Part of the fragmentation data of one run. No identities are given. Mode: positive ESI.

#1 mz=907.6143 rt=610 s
DOMINANT [over 50%]: 907.6198. MAJOR [15 to 50%]: 157.1198,337.1051,885.1145,903.1182,903.6271,905.1343,905.6394. MINOR [4 to 15%]: 337.0778,338.1133,402.9420,496.3428,814.4160,821.4037,904.1328,904.9807,905.0700,905.5844.

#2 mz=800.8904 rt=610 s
DOMINANT [over 50%]: 87.0439,800.8885. MAJOR [15 to 50%]: 81.0318,117.0902,203.1206,258.1632,287.1810,337.1015,365.1447,386.9002,476.2896,528.3771,677.4355,768.5331,796.2300,797.5767,798.9118.

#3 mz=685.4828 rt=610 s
DOMINANT [over 50%]: 87.0428,117.0909,175.1347,186.1266,244.1658,325.2220,389.2568,679.4709. MAJOR [15 to 50%]: 99.0792,200.1227,215.1534,226.9456,229.1425,233.1729,291.2186,621.4304,679.8105,683.4420.

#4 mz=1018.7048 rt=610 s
DOMINANT [over 50%]: 1018.7023. MAJOR [15 to 50%]: 1015.7056. MINOR [4 to 15%]: 87.0452,175.1150,367.1420,564.5165,565.3823,737.5079,940.1463,960.1771,966.1345,977.9286,990.2017,995.6774,996.1758,1015.2223,1016.2242,1016.7368.

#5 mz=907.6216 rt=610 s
DOMINANT [over 50%]: 907.6093. MAJOR [15 to 50%]: 87.0418,903.1199,903.6225,904.1213,904.6454,905.1279,905.6461. MINOR [4 to 15%]: 117.0931,206.1436,373.2209,525.3567,873.0825,885.1104,885.3522,885.6360,903.8755,905.4866.

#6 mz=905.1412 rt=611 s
DOMINANT [over 50%]: 901.5978,902.0941,902.6166,903.1276. MAJOR [15 to 50%]: 157.1215,175.1307,884.6211,905.1451. MINOR [4 to 15%]: 206.1376,301.1919,547.3717,559.5121,763.5415,872.5786,878.5967,880.1078,903.2358,903.6206.

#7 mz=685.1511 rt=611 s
DOMINANT [over 50%]: 99.0788,115.0772,117.0875,247.8308,273.1857,337.1063,554.8853,679.4562,685.1516. MAJOR [15 to 50%]: 87.0439,215.1428,267.1699,305.8786,365.1288,488.8287,619.3988,671.1161,681.6068.

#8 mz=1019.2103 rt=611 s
DOMINANT [over 50%]: 1017.6794,1019.2101. MAJOR [15 to 50%]: 87.0447,1016.2192. MINOR [4 to 15%]: 286.2283,337.1057,679.4628,737.5052,905.7203,995.1798,1015.2269,1015.7048,1016.7356,1017.2315. TRACE [up to 4%]: 902.6647,996.6146,1015.7787,1016.3855.

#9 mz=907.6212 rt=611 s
DOMINANT [over 50%]: 907.6223. MAJOR [15 to 50%]: 905.1420,905.6412. MINOR [4 to 15%]: 157.1183,215.1413,234.1500,337.0984,341.2340,599.4235,649.4058,651.4881,738.5747,855.6006,885.1061,885.6022,903.1152,904.6132,904.6693.

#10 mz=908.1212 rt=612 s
DOMINANT [over 50%]: 908.1163. MAJOR [15 to 50%]: 99.0780,157.1203,884.5893,885.1205,885.6142,904.6380,905.1223,905.6329,906.1395. MINOR [4 to 15%]: 87.0426,215.1644,264.1881,351.2505,467.8185,723.0302,856.0961,905.7094.

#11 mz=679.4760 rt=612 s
DOMINANT [over 50%]: 337.1016,365.1351. MAJOR [15 to 50%]: 366.1389,677.4083. MINOR [4 to 15%]: 175.1328,273.1883,338.1094,351.2237,607.4023,677.1079,677.3584. TRACE [up to 4%]: 87.0412,101.0941,117.0887,215.1460,631.3972,676.7963,676.9431.

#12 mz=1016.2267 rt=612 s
DOMINANT [over 50%]: 87.0436,1016.2253. MAJOR [15 to 50%]: 81.0316,117.0871,175.1315,186.1261,308.8985,503.3104,622.4198,668.0591,939.6005,994.7043,995.1838,995.6816,1011.1117,1012.5693,1013.7351,1014.2430.

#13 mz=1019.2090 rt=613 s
DOMINANT [over 50%]: 1017.6854,1019.2092. MAJOR [15 to 50%]: 1015.2000,1015.7037,1016.2192,1016.7260. MINOR [4 to 15%]: 87.0426,994.6812,1017.2309. TRACE [up to 4%]: 117.0826,233.1792,679.4557,995.1713,995.6800,1015.7975,1017.0953,1017.1691,1017.5904.

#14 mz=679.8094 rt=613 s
DOMINANT [over 50%]: 365.1346. MAJOR [15 to 50%]: 337.1025,366.1397,677.4064. MINOR [4 to 15%]: 87.0422,117.0882,338.1132,631.3973,676.7855,677.1189,677.4724. TRACE [up to 4%]: 101.0971,244.1472,365.0909,367.1423,447.3029,505.3316,676.4625.

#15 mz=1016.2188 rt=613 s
DOMINANT [over 50%]: 87.0424,563.3755,1013.2318,1016.2064. MAJOR [15 to 50%]: 115.0757,117.0886,175.1331,233.1770,261.1645,291.2189,447.2865,621.4128,942.9854,958.6682,994.6564,996.1959,1013.7313,1014.2545.

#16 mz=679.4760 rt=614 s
DOMINANT [over 50%]: 365.1363. MAJOR [15 to 50%]: 337.1036,366.1374,677.4107. MINOR [4 to 15%]: 175.1360,186.1225,338.1062,676.7866,677.1165,677.4636. TRACE [up to 4%]: 81.0309,115.0742,117.0902,286.8604,447.3043,621.4069,663.4645,677.7894.

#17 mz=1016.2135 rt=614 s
DOMINANT [over 50%]: 87.0434,1016.2210. MAJOR [15 to 50%]: 81.0304,117.0892,145.0812,203.1275,387.2532,505.3098,621.4176,853.5965,969.6665,994.6902,995.1649,995.2242,995.6902,1011.6505,1012.7470,1014.2947.

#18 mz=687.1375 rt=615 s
DOMINANT [over 50%]: 687.1383. MAJOR [15 to 50%]: 685.4398. MINOR [4 to 15%]: 81.0314,87.0456,186.1241,684.4747,684.8048,685.1501. TRACE [up to 4%]: 117.0912,175.1310,215.1456,233.1745,244.1690,273.1902,325.2181,363.9142,389.2591,679.4703.

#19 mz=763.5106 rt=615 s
DOMINANT [over 50%]: 101.0708. MINOR [4 to 15%]: 102.0731,763.5142. TRACE [up to 4%]: 101.0433,169.1272,185.1132,351.2138,520.2824,686.8039,735.5004,760.0970,760.2747,760.5930,761.6183.

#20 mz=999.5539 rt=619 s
DOMINANT [over 50%]: 337.1049. MAJOR [15 to 50%]: 338.1075,685.4375. MINOR [4 to 15%]: 686.4406. TRACE [up to 4%]: 339.1071,999.5550.

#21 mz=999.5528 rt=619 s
DOMINANT [over 50%]: 337.1049. MAJOR [15 to 50%]: 338.1093. MINOR [4 to 15%]: 685.4398,686.4420. TRACE [up to 4%]: 339.1087,999.5645.

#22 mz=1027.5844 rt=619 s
DOMINANT [over 50%]: 365.1366. MAJOR [15 to 50%]: 366.1401. MINOR [4 to 15%]: 685.4393,686.4389,1025.6661. TRACE [up to 4%]: 990.1760,1027.5782.

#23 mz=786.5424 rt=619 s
DOMINANT [over 50%]: 124.0871,783.5367. MAJOR [15 to 50%]: 123.0927,783.1935,783.8790,784.2192,784.5533,786.5389. MINOR [4 to 15%]: 87.0427,125.0712,187.0381,188.0407,258.1632,726.8646,782.5635,782.8715,783.0309,784.9020.

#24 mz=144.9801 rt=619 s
DOMINANT [over 50%]: 121.9653. MAJOR [15 to 50%]: 144.9825. MINOR [4 to 15%]: 131.9620. TRACE [up to 4%]: 133.9605.

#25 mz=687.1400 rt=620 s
DOMINANT [over 50%]: 685.4367. MAJOR [15 to 50%]: 687.1380. TRACE [up to 4%]: 117.0904.

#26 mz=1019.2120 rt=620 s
DOMINANT [over 50%]: 1019.2089. MAJOR [15 to 50%]: 1017.6784. MINOR [4 to 15%]: 87.0436,994.6688,1015.1956,1015.7156,1016.2136,1016.7269,1017.2380. TRACE [up to 4%]: 117.0921,447.2958,505.3388,679.4596,737.4919,795.5259,995.1757,995.6844,1015.2545.

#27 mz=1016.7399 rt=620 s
DOMINANT [over 50%]: 87.0451,1015.2133,1016.7444. MAJOR [15 to 50%]: 99.0782,355.2500,447.2856,505.3322,561.3553,563.3751,621.4125,737.5049,795.5623,853.5908,911.6292,994.6747,995.1914,995.6884,1013.2247.

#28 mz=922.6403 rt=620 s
DOMINANT [over 50%]: 919.6470,922.6330. MAJOR [15 to 50%]: 261.1070,675.9692,685.4293,686.4387,789.9846,918.9809,919.3104,919.9866,920.6523,920.7019. MINOR [4 to 15%]: 247.9386,261.1294,565.9543,677.9794,899.6191,920.1826.

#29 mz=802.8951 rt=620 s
DOMINANT [over 50%]: 800.8864. MAJOR [15 to 50%]: 87.0444,117.0903,175.1358,255.1585,295.8581,800.5536,801.2238. MINOR [4 to 15%]: 99.0815,233.1715,286.8438,337.1055,365.1380,681.4219,777.0584,799.3477,799.5544,799.8939.

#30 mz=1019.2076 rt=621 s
DOMINANT [over 50%]: 1019.2109. MAJOR [15 to 50%]: 1017.6821. MINOR [4 to 15%]: 1015.2128,1015.7163,1016.2305,1016.7305,1017.2347. TRACE [up to 4%]: 81.0301,175.1305,203.1282,679.4510,737.5131,795.5450,796.5591,853.5746,994.6847,995.1906,1017.5260.

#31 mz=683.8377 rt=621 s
DOMINANT [over 50%]: 81.0312,87.0430,117.0902,495.2621,551.3278,607.3950,663.4589,664.4581. MAJOR [15 to 50%]: 186.1236,215.1466,338.1101,366.1425,389.2469,439.2053,467.3033,467.8073,552.3401,679.4619.

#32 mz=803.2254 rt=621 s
DOMINANT [over 50%]: 803.2184. MAJOR [15 to 50%]: 800.5452,800.8863,801.2308. MINOR [4 to 15%]: 87.0448,115.0749,305.8739,313.1913,337.1022,389.2574,621.4210,783.5469,795.5518,799.2880,799.4827,801.5026,801.5779,801.6838.

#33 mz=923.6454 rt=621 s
DOMINANT [over 50%]: 922.0120,923.6409. MAJOR [15 to 50%]: 789.9823,919.6385,919.9669. MINOR [4 to 15%]: 115.0788,265.1450,321.9352,576.4756,677.9699,685.4357,802.5529,899.6297,919.3086,920.1412,920.6427,921.1480,921.6084.

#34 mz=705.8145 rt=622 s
DOMINANT [over 50%]: 365.1368. MAJOR [15 to 50%]: 366.1399,686.8064,705.8190. MINOR [4 to 15%]: 337.0993,371.2360,546.4078,687.1247,687.4656,702.5093,703.5087,704.1650. TRACE [up to 4%]: 115.0732,203.1271,267.1800,563.3908,597.3928,704.1102.

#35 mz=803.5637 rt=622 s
DOMINANT [over 50%]: 800.5558,801.2255,801.5593,801.9083. MAJOR [15 to 50%]: 117.0898,175.1338,203.1298,229.1508,313.2052,341.1866,619.3953,679.4619,799.5261,799.5942,799.9271,800.7114,800.8792,801.0530.

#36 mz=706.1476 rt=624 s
DOMINANT [over 50%]: 365.1358. MAJOR [15 to 50%]: 366.1391,687.1306,706.1448. MINOR [4 to 15%]: 87.0439,226.9528,233.1751,317.2143,337.1089,380.2486,686.7999,687.4757,687.8184,704.4995. TRACE [up to 4%]: 208.1232,702.5441,704.1646,704.4330.

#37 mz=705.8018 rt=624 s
DOMINANT [over 50%]: 365.1384. MAJOR [15 to 50%]: 366.1408,705.8002. MINOR [4 to 15%]: 87.0423,90.9783,117.0906,157.1029,200.1284,233.1708,287.1809,302.7073,669.4293,686.7921,687.1371,687.4743,703.4252,703.9922,704.1566.

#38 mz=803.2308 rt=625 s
DOMINANT [over 50%]: 803.2203. MAJOR [15 to 50%]: 801.5770. MINOR [4 to 15%]: 99.0816,226.9516,302.2068,322.7286,417.2437,480.6723,603.9355,685.4467,745.1067,783.8671,799.5270,800.5612,800.8900,801.0286,801.2221,801.6857.

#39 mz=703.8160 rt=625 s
DOMINANT [over 50%]: 365.1380. MAJOR [15 to 50%]: 699.9725. MINOR [4 to 15%]: 81.0317,117.0906,175.1348,203.1221,215.1460,291.2074,306.2090,316.2011,331.2217,337.1039,366.1330,563.3758,599.0957,700.5060,701.4587,701.5863.

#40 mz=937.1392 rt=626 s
DOMINANT [over 50%]: 937.1440. MINOR [4 to 15%]: 99.0810,198.1256,429.2828,776.3730,885.6632,898.3653,914.1240,914.6345,932.6954,933.1585,934.1530,934.6270,934.6783,934.9073,935.0113,935.1034,935.1601.

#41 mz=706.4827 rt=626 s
DOMINANT [over 50%]: 365.1369,706.4836. MAJOR [15 to 50%]: 366.1397,704.4978. MINOR [4 to 15%]: 81.0305,87.0429,99.0840,145.0861,233.1741,337.1041,429.2782,687.1367,698.8183,703.5582,703.8170,704.1470,704.8445,704.8973.

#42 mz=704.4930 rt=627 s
DOMINANT [over 50%]: 365.1388. MAJOR [15 to 50%]: 87.0435,117.0901,203.1265,215.1421,366.1378. MINOR [4 to 15%]: 158.9636,186.1221,200.1192,233.1773,273.1833,325.2205,371.2439,533.3300,604.4194,701.4114,701.4686,702.4882.

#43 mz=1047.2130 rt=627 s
DOMINANT [over 50%]: 1047.2047. MAJOR [15 to 50%]: 1044.2224,1044.7285,1045.2318. MINOR [4 to 15%]: 87.0431,142.8340. TRACE [up to 4%]: 200.1181,415.2227,533.3444,560.5131,631.4324,680.4580,931.5108,1023.6968,1024.2219,1024.7073,1041.8846,1042.7393.

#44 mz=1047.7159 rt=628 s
DOMINANT [over 50%]: 1047.7186. MAJOR [15 to 50%]: 1044.2336,1044.7301,1045.2334. MINOR [4 to 15%]: 87.0434,153.9673,203.1314,337.1054,545.3693,1018.7037,1023.6927,1024.1951,1025.7200,1044.3878,1045.7332. TRACE [up to 4%]: 359.1884,526.4061,1045.6641.

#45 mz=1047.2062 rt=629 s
DOMINANT [over 50%]: 1047.2081. MAJOR [15 to 50%]: 1044.7316. MINOR [4 to 15%]: 87.0425,1023.7036,1024.2136,1024.6993,1044.2327,1045.2306. TRACE [up to 4%]: 81.0302,203.1271,389.2436,399.2372,592.8528,900.2785,1025.1964,1043.2557,1044.6521,1045.6301.

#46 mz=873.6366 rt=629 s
DOMINANT [over 50%]: 559.5179. MAJOR [15 to 50%]: 560.5165. MINOR [4 to 15%]: 87.0428,337.1019,559.4431,560.4725,561.5233,855.6138,870.1190,870.7095,871.1241. TRACE [up to 4%]: 124.0830,649.4315,736.4855,755.1827,815.5066,869.6792,871.8582.

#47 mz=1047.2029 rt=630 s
DOMINANT [over 50%]: 1047.2059. MAJOR [15 to 50%]: 1044.2211,1044.7167,1045.2284. MINOR [4 to 15%]: 87.0430,1023.6946,1024.1903. TRACE [up to 4%]: 117.0898,175.1366,183.0641,203.1300,389.2525,417.2417,802.5457,997.6669,1008.3527,1024.7096,1044.5996.

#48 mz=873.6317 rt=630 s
DOMINANT [over 50%]: 559.5174,560.5211. MINOR [4 to 15%]: 99.0807,132.9836,175.1326,229.1414,264.9156,335.1825,337.1006,512.9938,559.4531,561.5462,821.5559,849.5690,870.1005,870.6104,871.5609,871.6088.

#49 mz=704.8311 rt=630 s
DOMINANT [over 50%]: 365.1355. MAJOR [15 to 50%]: 81.0316,87.0436,117.0902,175.1316,200.1212,215.1482,702.5020,704.8252. MINOR [4 to 15%]: 99.0798,186.1231,233.1731,267.1793,287.1899,305.8746,337.1022,366.1413,409.2732.

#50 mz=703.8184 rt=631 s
DOMINANT [over 50%]: 87.0447,365.1343,703.8195. MAJOR [15 to 50%]: 81.0301,117.0922,175.1343,229.1438,267.1724,273.1868,679.4639,700.4724. MINOR [4 to 15%]: 115.0767,215.1451,244.1655,306.2078,366.1321,621.4129,699.9697.

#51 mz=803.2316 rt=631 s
DOMINANT [over 50%]: 803.2215. MAJOR [15 to 50%]: 801.2328,801.5614. MINOR [4 to 15%]: 99.0799,117.0911,175.1272,233.1734,325.2340,337.1046,438.2930,447.3007,525.3521,525.8479,759.2034,796.2186,800.0355,800.5521,800.8909.

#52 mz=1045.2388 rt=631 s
DOMINANT [over 50%]: 1045.2452. MAJOR [15 to 50%]: 87.0444,261.1687,1023.7010,1024.2028. MINOR [4 to 15%]: 175.1340,203.1319,313.1896,337.1045,505.3267,533.3184,689.4799,817.8097,1019.1990,1024.6287,1024.7104,1041.2462,1041.7501.

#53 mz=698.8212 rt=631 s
DOMINANT [over 50%]: 117.0894,559.5184. MAJOR [15 to 50%]: 87.0425,175.1321,186.1223,215.1432,233.1718,244.1629,267.1759,331.7329,409.2740,467.3123,496.3274,560.5145,695.2271,695.4742,696.4667,696.8048.

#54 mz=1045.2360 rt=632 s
DOMINANT [over 50%]: 1045.2328. MAJOR [15 to 50%]: 81.0325,87.0449,1023.7144,1024.2283,1025.7300,1041.7528,1042.2338,1043.2834,1043.7344. MINOR [4 to 15%]: 99.0797,145.0835,233.1749,505.3461,559.5223,1024.1812,1024.6992,1025.6932.

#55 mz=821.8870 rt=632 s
DOMINANT [over 50%]: 821.8821. MAJOR [15 to 50%]: 427.9576,559.5253,818.5792,818.6840,819.9184,820.0446,820.2958. MINOR [4 to 15%]: 81.0275,166.0983,316.2051,378.4447,560.5154,802.9534,806.8873,817.2095,818.0745,819.8252.

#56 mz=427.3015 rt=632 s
DOMINANT [over 50%]: 427.3033. MAJOR [15 to 50%]: 425.2820. MINOR [4 to 15%]: 83.0842,90.9767,165.0134,234.1095,268.9612,352.3256,357.0150,365.1345,425.4937. TRACE [up to 4%]: 190.9079,240.9836,258.9580,259.0540,366.6650,367.1680,373.1604.

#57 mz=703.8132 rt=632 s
DOMINANT [over 50%]: 365.1353. MAJOR [15 to 50%]: 81.0317,87.0443,117.0917,175.1367,186.1264,233.1732,267.1770,305.8701,429.2830,525.3456,700.4781,703.8092. MINOR [4 to 15%]: 273.1852,313.1948,389.2466,467.3096,698.8323.

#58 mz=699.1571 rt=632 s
DOMINANT [over 50%]: 87.0430,117.0917,186.1224,247.8346,559.5145,696.4686. MAJOR [15 to 50%]: 81.0309,175.1339,203.1237,273.1844,325.2187,389.2542,437.2782,447.2934,496.3300,505.3376,679.4688,696.1317.

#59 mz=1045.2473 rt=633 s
DOMINANT [over 50%]: 87.0435,1023.6968,1045.2367. MAJOR [15 to 50%]: 99.0813,115.0766,117.0918,175.1299,337.1038,475.2925,533.3257,679.4662,934.9456,1023.6185,1024.2089,1024.6982,1041.7224,1043.5767,1043.7130.

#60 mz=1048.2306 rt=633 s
DOMINANT [over 50%]: 1046.7075,1048.2302. MAJOR [15 to 50%]: 1045.2328. MINOR [4 to 15%]: 87.0433,1024.1963,1044.2366,1044.7312,1045.7590,1046.2661. TRACE [up to 4%]: 159.1331,203.1269,445.2688,679.4737,854.5909,1023.6893,1024.7284,1046.3795,1046.5687.

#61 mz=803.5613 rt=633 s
DOMINANT [over 50%]: 803.5583. MAJOR [15 to 50%]: 801.5586,801.8966. MINOR [4 to 15%]: 81.0323,87.0446,101.0996,254.3190,331.2143,409.2600,438.2901,545.3732,583.3962,737.5026,778.1615,796.5597,800.5500,800.8995,801.2350.

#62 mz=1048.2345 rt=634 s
DOMINANT [over 50%]: 1046.7085,1048.2319. MAJOR [15 to 50%]: 1044.7252,1045.2477,1045.7479. MINOR [4 to 15%]: 1024.7125,1044.2377,1046.2552. TRACE [up to 4%]: 87.0446,117.0883,157.1247,175.1322,371.2429,563.3716,679.4702,1023.7116,1024.2247,1046.4438.

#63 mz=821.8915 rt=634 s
DOMINANT [over 50%]: 87.0437,818.5695,819.9039,820.2287. MAJOR [15 to 50%]: 81.0315,233.1758,365.1361,376.9341,407.9801,619.4094,636.4384,684.4441,685.4463,791.9222,803.2304,819.5981,819.8081,820.0540.

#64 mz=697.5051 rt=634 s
DOMINANT [over 50%]: 99.0822,117.0915,247.8310,559.5260,695.2191,695.4813,695.7327,695.9744. MAJOR [15 to 50%]: 81.0302,233.1752,248.1652,267.1814,409.2721,447.2909,487.3212,525.8541,694.4856,694.9715.

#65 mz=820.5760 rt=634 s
DOMINANT [over 50%]: 820.5705. MAJOR [15 to 50%]: 81.0334,559.5295,685.4284,706.1444,806.5482,816.5640,816.7098,817.0796,818.5815,818.9078. MINOR [4 to 15%]: 505.3543,533.3250,706.4996,785.4993,816.8219,817.5411,818.0759.

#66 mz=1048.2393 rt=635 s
DOMINANT [over 50%]: 1048.2305. MAJOR [15 to 50%]: 1045.2458,1046.7054. MINOR [4 to 15%]: 1044.2168,1044.7380,1045.7516,1046.2650. TRACE [up to 4%]: 117.0894,621.4036,679.4814,737.5136,853.5743,961.1791,1019.2090,1037.2318,1040.8364,1046.1697,1046.5013.

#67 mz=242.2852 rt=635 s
DOMINANT [over 50%]: 242.2839. MINOR [4 to 15%]: 85.1021. TRACE [up to 4%]: 107.9681,175.0330,226.7995.

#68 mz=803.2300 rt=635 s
DOMINANT [over 50%]: 803.2209. MAJOR [15 to 50%]: 801.2384,801.5798. MINOR [4 to 15%]: 99.0782,175.1279,226.9478,344.9052,351.7226,389.2528,583.3896,706.4828,737.5027,795.5657,795.8974,799.5583,800.5443,800.8931,801.0426.

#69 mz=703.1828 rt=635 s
DOMINANT [over 50%]: 365.1331. MAJOR [15 to 50%]: 87.0436,175.1337,186.1237,233.1747,247.8317,325.2213,438.2895,467.3066,505.3346,525.3538,563.3828,603.4208,621.4263,679.4629,699.4770,699.9710,700.4830.

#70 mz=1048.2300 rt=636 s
DOMINANT [over 50%]: 1048.2299. MAJOR [15 to 50%]: 1045.7510,1046.7062. MINOR [4 to 15%]: 1044.2367,1044.7301,1045.2471,1046.2532. TRACE [up to 4%]: 81.0306,83.0883,87.0437,203.1264,313.2021,337.1057,737.5145,853.5750,1023.7012,1024.2161,1024.7006.

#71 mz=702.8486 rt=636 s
DOMINANT [over 50%]: 117.0904,365.1350. MAJOR [15 to 50%]: 99.0810,305.8723,313.1982,331.2104,389.2488,409.2687,438.2841,438.7896,447.2889,467.3148,505.3357,621.4169,680.4615,699.4812,699.9756,700.4813.

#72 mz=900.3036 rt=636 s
DOMINANT [over 50%]: 900.2979. MAJOR [15 to 50%]: 87.0447,365.1361,559.5201,897.9836,898.3145. MINOR [4 to 15%]: 186.1293,365.0693,371.2391,612.4302,737.5115,738.5175,878.6037,879.1189,896.3441,896.6451,897.2705,898.6408.

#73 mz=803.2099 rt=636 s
DOMINANT [over 50%]: 803.2180. MAJOR [15 to 50%]: 801.5698. MINOR [4 to 15%]: 117.0923,337.1077,496.3357,563.3925,737.5059,738.4911,800.5595,800.8748,801.1877,801.2307. TRACE [up to 4%]: 291.2191,583.3878,670.4590,783.1930,795.8976,799.2102.

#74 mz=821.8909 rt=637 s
DOMINANT [over 50%]: 820.2322,821.8846. MAJOR [15 to 50%]: 87.0446,803.5560,819.5725,819.8972. MINOR [4 to 15%]: 81.0259,337.1079,584.4299,595.1939,685.4478,787.5479,802.8801,803.2184,818.2748,818.5867,818.9045,819.6927.

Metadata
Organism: Homo sapiens
MS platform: maXis
Material: feces
Dataset: Danone fermentation study
Repository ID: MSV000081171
